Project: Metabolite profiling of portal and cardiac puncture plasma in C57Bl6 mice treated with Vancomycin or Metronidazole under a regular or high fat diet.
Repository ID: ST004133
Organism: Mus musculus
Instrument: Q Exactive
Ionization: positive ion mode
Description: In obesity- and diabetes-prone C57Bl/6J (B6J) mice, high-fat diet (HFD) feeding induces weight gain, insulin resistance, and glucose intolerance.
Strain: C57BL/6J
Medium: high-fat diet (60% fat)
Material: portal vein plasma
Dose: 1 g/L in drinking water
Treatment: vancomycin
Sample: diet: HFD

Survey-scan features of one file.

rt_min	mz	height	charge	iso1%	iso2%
8.47	334.183	2.0e5	-	-	-
8.48	226.011	7.1e5	-	-	-
8.48	163.132	7.4e5	-	-	-
8.48	131.533	2.7e5	-	-	-
8.48	333.758	1.9e5	-	-	-
8.48	190.118	2.8e5	-	-	-
8.49	102.127	2.4e6	-	-	-
8.49	228.006	2.9e5	-	-	-
8.49	188.977	2.5e5	-	-	-
8.49	360.135	5.0e5	1	19	-
8.50	245.074	3.7e5	-	-	-
8.50	257.201	1.2e6	2	25	-
8.50	111.020	2.5e5	-	-	-
8.50	583.400	2.5e5	1	36	-
8.51	189.122	7.5e5	1	10	-
8.51	428.331	2.3e5	-	-	-
8.52	102.127	2.4e6	-	-	-
8.52	562.339	1.9e6	2	55	-
8.52	198.084	2.2e6	1	7	-
8.52	292.203	1.1e6	2	22	-
8.52	220.065	2.2e5	-	-	-
8.52	214.058	5.2e5	1	7	6
8.52	132.101	3.4e5	-	-	-
8.52	181.987	1.9e5	-	-	-
8.54	146.080	7.6e5	-	-	-
8.54	563.342	3.4e5	-	-	-
8.54	387.305	2.8e5	1	21	-
8.55	102.127	2.4e6	-	-	-
8.55	301.209	1.8e5	-	-	-
8.55	217.103	1.6e5	-	-	-
8.57	144.555	1.8e5	-	-	-
8.59	343.085	1.8e6	1	17	9
8.59	327.111	1.5e6	1	16	5
8.59	288.103	5.1e5	1	14	5
8.59	194.095	3.1e5	2	20	-
8.59	609.251	2.5e5	1	41	-
8.59	174.580	2.2e5	2	20	-
8.59	154.067	5.7e5	2	14	-
8.61	272.206	2.1e5	-	-	-
8.61	198.086	4.1e5	1	8	-
8.62	139.122	3.9e5	1	9	-
8.62	102.127	2.3e6	-	-	-
8.62	216.062	1.2e6	1	6	2
8.62	355.009	4.3e5	1	12	51
8.62	540.829	1.8e5	-	-	-
8.62	359.004	1.8e5	-	-	-
8.63	221.168	1.3e6	2	29	-
8.63	262.127	2.9e5	1	14	-
8.64	144.101	1.7e5	-	-	-
8.65	246.132	2.5e5	1	12	-
8.65	598.369	1.8e5	1	27	-
8.66	584.352	1.9e6	2	55	-
8.66	245.159	3.9e5	1	11	-
8.66	132.076	7.6e5	-	-	-
8.66	110.008	4.1e5	-	-	-
8.66	253.182	3.6e5	-	-	-
8.67	256.211	1.2e6	1	13	-
8.67	105.073	2.6e5	1	13	-
8.68	104.106	9.4e5	-	-	-
8.68	261.143	5.3e5	1	15	-
8.69	284.206	5.7e5	2	31	-
8.69	192.061	7.2e5	-	-	-
8.70	100.112	2.4e5	-	-	-
8.70	110.008	1.3e6	1	4	-
8.70	239.147	2.4e5	-	-	-
8.71	276.117	1.1e6	1	14	-
8.71	128.019	1.5e6	1	16	-
8.71	110.008	1.3e6	1	16	20
8.71	152.035	1.1e6	1	10	-
8.71	562.339	5.5e5	-	-	-
8.71	94.045	4.3e5	-	-	-
8.72	144.981	3.6e5	-	-	-
8.72	265.014	1.8e5	-	-	-
8.73	205.120	9.5e5	-	-	-
8.73	169.045	9.4e5	-	-	-
8.73	226.103	6.8e5	-	-	-
8.73	407.236	3.2e5	1	12	-
8.73	130.016	2.6e5	-	-	-
8.73	153.032	1.4e6	1	8	-
8.73	85.028	7.1e5	-	-	-
8.73	145.049	6.0e5	-	-	-
8.73	146.979	2.4e5	-	-	-
8.73	205.115	2.2e5	-	-	-
8.73	167.031	1.8e5	-	-	-
8.73	354.009	1.7e5	-	-	-
8.74	330.146	2.1e5	-	-	-
8.74	196.153	2.0e5	-	-	-
8.75	129.065	5.4e5	-	-	-
8.75	562.841	3.3e5	-	-	-
8.75	126.054	1.9e5	-	-	-
8.76	166.052	1.5e6	1	8	-
8.76	306.152	2.5e5	-	-	-
8.77	148.132	3.0e5	-	-	-
8.78	248.147	9.6e5	1	16	-
8.78	272.206	3.8e5	1	17	-
8.78	353.007	2.3e5	-	-	-
8.78	606.365	2.1e6	2	60	-
8.78	166.052	2.1e6	-	-	-
8.78	262.163	1.5e6	1	14	-
8.78	171.148	7.6e5	-	-	-
8.78	132.076	4.3e5	-	-	-
8.78	370.997	3.7e5	1	10	34
8.78	188.034	2.4e5	-	-	-
8.78	620.380	1.8e5	2	53	-
8.80	159.076	4.6e5	1	8	-
8.80	274.222	1.9e5	1	15	-
8.81	167.012	1.3e6	-	-	-
8.81	125.986	1.3e6	-	-	-
8.82	102.127	2.2e6	-	-	-
8.82	104.106	5.9e5	-	-	-
8.82	132.138	2.7e5	1	13	-
8.84	428.279	2.0e5	2	45	-
8.85	221.168	3.1e5	2	32	-
8.86	84.959	1.0e6	-	-	-
8.87	145.169	2.9e5	-	-	-
8.87	102.127	2.2e6	-	-	-
8.89	217.080	3.0e6	1	10	-
8.89	189.086	2.4e5	-	-	-
8.90	163.109	1.8e6	-	-	-
8.90	628.879	1.3e6	-	-	-
8.90	323.215	5.2e5	-	-	-
8.90	200.067	3.5e5	-	-	-
8.90	345.197	1.9e5	-	-	-
8.90	184.093	1.8e6	1	8	-
8.90	102.033	4.2e5	-	-	-
8.90	90.525	2.3e5	-	-	-
8.90	642.393	1.9e5	-	-	-
8.91	248.147	1.2e6	-	-	-
8.91	164.118	6.1e5	-	-	-
8.91	629.881	2.3e5	-	-	-
8.91	165.119	2.4e5	-	-	-
8.92	84.959	1.6e6	-	-	-
8.92	300.200	2.6e5	-	-	-
8.92	128.070	1.8e5	-	-	-
8.92	249.151	1.7e5	-	-	-
8.93	628.377	1.9e6	1	24	-
8.93	255.942	2.7e5	-	-	-
8.93	170.957	1.7e5	-	-	-
8.93	84.959	1.6e6	-	-	-
8.94	193.973	4.6e5	-	-	-
8.94	240.179	2.8e5	-	-	-
8.94	171.005	2.4e5	-	-	-
8.94	143.996	2.1e6	-	-	-
8.94	152.946	4.8e5	-	-	-
8.94	102.033	4.4e5	-	-	-
8.94	135.101	3.3e5	-	-	-
8.94	100.111	2.4e5	-	-	-
8.94	296.968	1.9e5	-	-	-
8.94	99.531	1.9e5	-	-	-
8.94	141.065	9.9e5	-	-	-
8.96	102.127	2.2e6	-	-	-
8.96	243.181	7.2e5	2	34	-
8.96	168.015	4.9e5	-	-	-
8.96	273.953	1.9e5	-	-	-
8.96	185.022	1.1e6	1	7	-
8.96	142.026	4.8e5	-	-	-
8.96	129.978	2.2e5	-	-	-
8.97	176.164	9.6e5	1	10	-
8.97	111.039	7.1e5	-	-	-
8.97	126.989	3.1e5	-	-	-
8.98	208.038	1.0e6	-	-	-
8.99	138.054	1.0e6	1	7	-
8.99	171.148	7.7e5	-	-	-
8.99	341.288	7.7e5	1	19	-
8.99	195.122	6.8e5	-	-	-
8.99	173.078	3.8e5	1	8	-
8.99	606.867	3.2e5	2	46	-
9.00	214.084	2.3e5	-	-	-
9.01	102.127	2.3e6	-	-	-
9.04	650.391	1.6e6	1	29	3
9.04	127.122	2.0e5	-	-	-
9.05	118.080	1.2e6	-	-	-
9.05	118.082	1.2e6	-	-	-
9.05	650.892	1.1e6	-	-	-
9.06	102.033	2.6e5	-	-	-
9.08	235.164	2.9e6	1	11	-
9.08	156.041	1.6e6	-	-	-
9.08	119.091	7.0e5	-	-	-
9.08	273.119	4.7e5	-	-	-
9.09	439.606	2.1e5	-	-	-
9.09	141.071	3.8e5	-	-	-
9.10	102.127	2.3e6	-	-	-
9.10	119.083	1.5e6	-	-	-
9.10	111.039	1.2e6	-	-	-
9.10	122.546	1.1e6	-	-	-
9.10	102.033	9.2e5	-	-	-
9.10	294.211	5.6e5	1	11	-
9.10	99.531	1.9e5	-	-	-
9.11	629.380	1.7e5	-	-	-
9.12	276.201	2.1e6	1	13	-
9.12	173.091	1.9e5	-	-	-
9.13	102.127	2.1e6	-	-	-
9.14	159.123	2.1e6	1	8	-
9.14	100.075	2.1e5	-	-	-
9.15	672.404	1.3e6	2	68	-
9.15	84.959	8.0e5	-	-	-
9.15	141.113	4.2e5	1	10	-
9.15	102.033	3.7e5	-	-	-
9.15	454.281	3.0e5	3	65	-
9.15	214.084	2.8e5	-	-	-
